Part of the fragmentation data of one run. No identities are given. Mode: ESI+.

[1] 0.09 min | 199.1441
mz,intensity
96.9904,13
98.9586,25
98.9712,61
113.9838,14
115.0450,23
116.9442,44
157.0878,51
157.9688,100
157.9992,19
180.9721,25

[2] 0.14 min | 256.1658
mz,intensity
85.0365,5
89.0571,6
105.0292,18
127.0802,13
133.0785,9
154.9701,11
163.0672,60
197.0829,6
214.1451,13
239.1353,100

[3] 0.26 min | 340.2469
mz,intensity
88.1097,77
102.1238,100
158.9871,51
171.0675,24
211.0852,69
213.1122,40
219.0056,27
239.1276,62
257.9595,74
323.1617,59

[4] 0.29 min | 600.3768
mz,intensity
73.0269,16
87.0415,14
89.0565,52
124.0753,14
133.0799,100
177.1037,65
221.1245,37
265.1534,16
415.2320,67
598.7159,15

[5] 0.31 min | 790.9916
mz,intensity
89.0605,21
133.0862,63
177.1145,58
265.1657,16
309.1858,26
600.9832,19
773.2960,23
789.1160,17
789.2404,18
790.9963,100

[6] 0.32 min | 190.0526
mz,intensity
55.0565,7
84.0388,17
85.0641,17
91.0504,100
109.0972,10
127.1088,21
173.0781,24

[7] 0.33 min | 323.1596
mz,intensity
57.0728,17
85.0653,1
102.0558,1
133.0707,1
221.0912,2
239.1027,19
242.0969,1
265.1438,1
305.1088,2
323.1587,100

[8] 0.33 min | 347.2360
mz,intensity
88.1138,100
102.1301,2
185.0810,2
260.1327,6
287.1646,2
301.1653,2
306.0271,2
329.1367,2
330.0027,2
347.2355,90

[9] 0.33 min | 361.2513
mz,intensity
88.1138,21
102.1286,71
145.0497,3
163.0771,4
164.0627,3
260.1354,4
273.1281,6
301.1217,6
326.1117,9
361.2523,100

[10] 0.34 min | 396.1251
mz,intensity
190.0534,100
207.0793,33
216.9912,11
217.9937,6
224.0350,8
335.9148,3
336.0890,5
378.1390,4
378.2161,5
379.0974,17

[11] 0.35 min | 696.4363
mz,intensity
248.9383,35
276.9008,34
284.9698,26
292.8751,21
434.8357,20
516.8381,21
532.8106,22
532.9787,23
679.4122,17
696.4312,100

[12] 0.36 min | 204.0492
mz,intensity
77.0373,5
78.0445,12
91.0515,1
92.0591,1
103.0511,16
104.0583,49
120.0505,2
123.0611,1
167.0075,3
187.0138,100

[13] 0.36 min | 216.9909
mz,intensity
98.9778,4
104.0581,1
105.0663,3
116.8863,1
135.0034,7
138.9397,4
139.1015,2
157.0046,1
200.0443,5
216.9895,100

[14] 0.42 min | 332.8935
mz,intensity
136.9406,100
234.9167,91
235.0855,1
250.9374,3
251.1057,2
259.1218,3
272.9512,2
288.9277,1
315.1825,2
332.8934,33

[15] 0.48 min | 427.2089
mz,intensity
143.1489,1
197.1128,1
295.1333,5
297.1031,1
311.1270,2
344.9740,1
353.1786,1
366.9574,1
371.1496,15
427.2100,100

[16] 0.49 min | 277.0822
mz,intensity
98.9767,13
105.0385,5
105.0693,3
157.0183,16
217.0209,3
217.0449,5
235.1697,4
249.2172,3
259.1731,2
277.0850,100

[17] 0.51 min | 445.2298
mz,intensity
59.0644,18
255.0361,2
315.1445,2
325.1107,4
325.1464,4
410.2374,2
427.2419,3
427.2974,6
428.2362,2
445.2317,100

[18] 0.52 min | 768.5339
mz,intensity
375.0692,1
376.2604,100
393.2873,64
751.5135,13
768.5387,20

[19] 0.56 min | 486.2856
mz,intensity
83.0874,2
88.1148,2
100.1130,15
105.0726,2
121.0623,1
157.0989,1
269.0798,1
387.1752,7
468.3397,1
486.2824,100

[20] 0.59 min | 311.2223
mz,intensity
127.0847,23
191.1527,23
195.1365,22
251.0992,33
251.1788,38
275.2094,26
293.1802,28
293.2162,39
294.2130,33
311.2248,100

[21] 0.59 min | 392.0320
mz,intensity
149.0215,71
149.0356,16
150.0298,27
158.1076,17
308.1946,18
374.2383,39
375.1995,69
375.2367,33
376.2532,100
376.2722,49

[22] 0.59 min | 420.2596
mz,intensity
59.0625,6
88.1144,5
123.0795,8
157.0882,7
265.0969,9
369.2224,7
385.2211,6
403.1807,11
403.2283,15
420.2570,100

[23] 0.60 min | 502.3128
mz,intensity
88.0723,1
88.0845,3
88.1145,34
100.1129,1
204.0461,1
277.2182,1
415.2058,4
439.2593,1
467.2966,1
502.3182,100

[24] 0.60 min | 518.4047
mz,intensity
88.1116,3
102.1316,3
143.1195,17
143.1551,100
204.0518,5
459.2659,4
483.2812,3
500.2805,3
501.3044,5
518.4077,41

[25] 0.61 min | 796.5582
mz,intensity
376.2594,46
393.2867,4
398.2374,1
414.2050,1
421.3159,100
796.5614,21

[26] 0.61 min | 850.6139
mz,intensity
376.2618,14
415.2073,1
474.2271,1
475.3615,100
790.4514,4
850.6082,14

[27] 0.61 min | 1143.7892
mz,intensity
376.2584,68
393.2862,100
751.5087,30
768.5357,87
1143.7803,23

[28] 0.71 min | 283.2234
mz,intensity
102.9684,58
114.9614,75
162.9902,43
196.1495,47
223.1116,42
241.1129,23
247.1978,44
265.2064,35
265.2206,76
283.2228,100

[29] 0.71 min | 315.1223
mz,intensity
105.0358,25
149.0610,100
150.1389,10
194.9627,11
252.2470,13
256.9550,10
279.2268,25
280.2331,55
298.1684,10
298.2422,76

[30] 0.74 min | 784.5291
mz,intensity
184.0752,7
308.2009,8
374.2432,9
375.2389,3
375.2552,3
376.2596,100
392.2547,62
393.2804,90
766.4562,3
767.5027,20

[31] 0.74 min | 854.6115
mz,intensity
88.1119,5
184.0713,3
392.2528,3
463.3640,100
478.3802,1
479.3568,56
836.3672,2
836.4459,8
837.4308,1
854.6125,18

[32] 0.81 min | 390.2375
mz,intensity
57.0741,4
88.1165,4
102.1306,2
222.1240,4
306.1827,32
330.1621,3
356.2061,4
372.2430,2
373.2508,10
390.2405,100

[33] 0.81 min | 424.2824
mz,intensity
88.0785,6
88.1136,71
143.1659,4
239.1488,20
347.1672,5
389.2760,4
407.2596,7
407.3185,7
407.3369,12
424.2825,100

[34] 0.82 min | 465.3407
mz,intensity
74.0995,6
240.1496,2
287.2015,4
308.1970,2
344.9827,5
385.2911,19
392.2527,9
404.9884,2
448.3224,3
465.3440,100

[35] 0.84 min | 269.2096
mz,intensity
144.1599,8
167.1074,28
168.1049,8
175.1531,8
177.0917,10
195.1041,100
209.1651,23
223.2053,7
251.1979,32
252.1875,12

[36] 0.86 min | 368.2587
mz,intensity
88.1135,100
119.0867,16
279.1255,5
293.1451,6
333.1837,9
333.2462,5
333.2781,7
351.1899,21
351.2637,7
368.2540,76

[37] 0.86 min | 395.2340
mz,intensity
59.0630,28
124.0808,3
274.9448,10
312.1882,4
335.1663,3
336.1859,3
350.1742,4
378.2702,19
378.2903,3
395.2360,100

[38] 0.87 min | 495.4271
mz,intensity
59.0635,17
102.1300,7
233.1991,5
331.1511,11
430.7661,5
435.1262,10
435.1518,6
437.3731,14
486.8299,10
495.4230,100

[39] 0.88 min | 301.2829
mz,intensity
98.9788,7
180.9790,39
214.1609,9
240.2330,100
240.9913,20
242.1144,4
284.1683,8
284.2254,4
284.2418,3
301.2857,42

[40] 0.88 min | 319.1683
mz,intensity
119.0836,46
119.0912,50
199.1152,30
214.9570,19
233.1356,20
240.9885,40
261.1177,41
273.1640,100
286.1358,22
301.1496,33

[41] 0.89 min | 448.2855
mz,intensity
83.0838,3
88.1144,17
100.1125,17
100.1254,3
102.1292,6
389.2067,6
413.2289,6
413.2633,6
413.2920,6
448.2906,100

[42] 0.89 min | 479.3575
mz,intensity
88.1136,14
299.1588,1
308.1990,1
315.1855,1
358.9653,1
374.2412,2
392.2474,3
397.1393,1
419.2101,3
479.3585,100

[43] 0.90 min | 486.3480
mz,intensity
88.1157,57
184.0676,80
199.0710,22
350.1296,96
383.1132,100
426.1317,74
451.3362,22
451.3542,22
469.1812,66
469.2619,22

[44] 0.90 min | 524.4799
mz,intensity
59.0651,4
88.1128,18
184.0732,9
383.2615,100
386.3006,12
391.2336,4
437.3730,21
489.2413,10
506.3035,5
524.4788,44

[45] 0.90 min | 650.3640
mz,intensity
60.0843,1
184.0741,26
447.3430,4
509.3505,7
553.4402,4
570.4209,6
570.4415,3
570.4605,3
633.3351,5
650.3571,100

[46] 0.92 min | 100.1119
mz,intensity
53.0410,3
53.0473,2
55.0577,100
58.0334,1
58.0702,3
83.0873,77
83.1092,1
100.1146,88

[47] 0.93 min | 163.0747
mz,intensity
51.0250,10
77.0412,53
103.0967,18
105.0349,97
118.0581,4
163.0771,100

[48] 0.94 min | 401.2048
mz,intensity
59.0632,49
71.0856,3
88.1140,16
89.1199,5
95.0834,2
240.1339,3
296.9657,3
300.1741,4
340.9263,2
401.2084,100

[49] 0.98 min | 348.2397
mz,intensity
98.9854,43
174.9925,28
176.9886,25
252.9960,28
254.9998,19
285.1699,23
331.0039,61
331.2211,18
331.2340,18
348.2413,100

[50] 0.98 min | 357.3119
mz,intensity
59.0629,52
88.1117,8
102.1251,3
254.1439,2
297.1252,7
299.1638,2
339.2515,2
340.2973,6
357.3103,100

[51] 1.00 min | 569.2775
mz,intensity
59.0623,6
125.0018,1
184.0738,11
185.0788,1
405.1293,1
428.3004,2
489.3134,1
551.3488,1
569.2752,100

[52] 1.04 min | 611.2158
mz,intensity
59.0647,7
101.1117,2
184.0724,28
185.0780,6
428.3112,1
498.2157,2
511.2192,2
512.2307,7
611.2153,100

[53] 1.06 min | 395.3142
mz,intensity
59.0644,4
85.0388,2
246.9996,2
294.1698,4
337.2052,2
341.2931,2
377.2909,3
377.3075,6
378.2721,12
395.3099,100

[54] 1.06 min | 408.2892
mz,intensity
88.1139,100
89.0650,5
149.0224,17
167.0330,5
222.1236,4
355.2639,5
391.2122,16
391.2774,14
391.3260,8
408.2878,90

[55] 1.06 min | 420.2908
mz,intensity
88.1147,32
100.1140,17
136.0768,17
182.0773,10
309.0476,9
313.0087,16
325.0423,9
360.1964,6
403.1346,7
420.2862,100

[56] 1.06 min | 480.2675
mz,intensity
88.1136,54
102.1348,9
184.0806,4
359.9594,3
420.2047,3
462.3035,12
480.2656,100

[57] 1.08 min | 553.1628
mz,intensity
267.2307,1
268.0813,75
412.2645,2
495.1959,2
495.8541,1
551.1932,2
551.5544,2
553.1627,100

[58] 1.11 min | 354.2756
mz,intensity
88.1132,100
119.0844,11
143.0843,16
185.0966,10
253.1487,14
319.1779,8
319.2699,11
337.1790,70
337.2712,33
354.2772,82

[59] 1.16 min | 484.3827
mz,intensity
59.0686,7
89.0608,5
102.1293,9
133.0814,5
184.0692,10
184.0787,10
411.2753,15
467.3426,17
467.3688,23
484.3779,100

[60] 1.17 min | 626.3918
mz,intensity
184.0727,22
503.1842,6
505.1941,2
550.3370,3
564.2419,1
566.5240,2
568.3373,100
626.3927,29

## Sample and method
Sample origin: Mus musculus
Health: control
Enos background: +/+
Genotype: db/m
Material: kidney
Data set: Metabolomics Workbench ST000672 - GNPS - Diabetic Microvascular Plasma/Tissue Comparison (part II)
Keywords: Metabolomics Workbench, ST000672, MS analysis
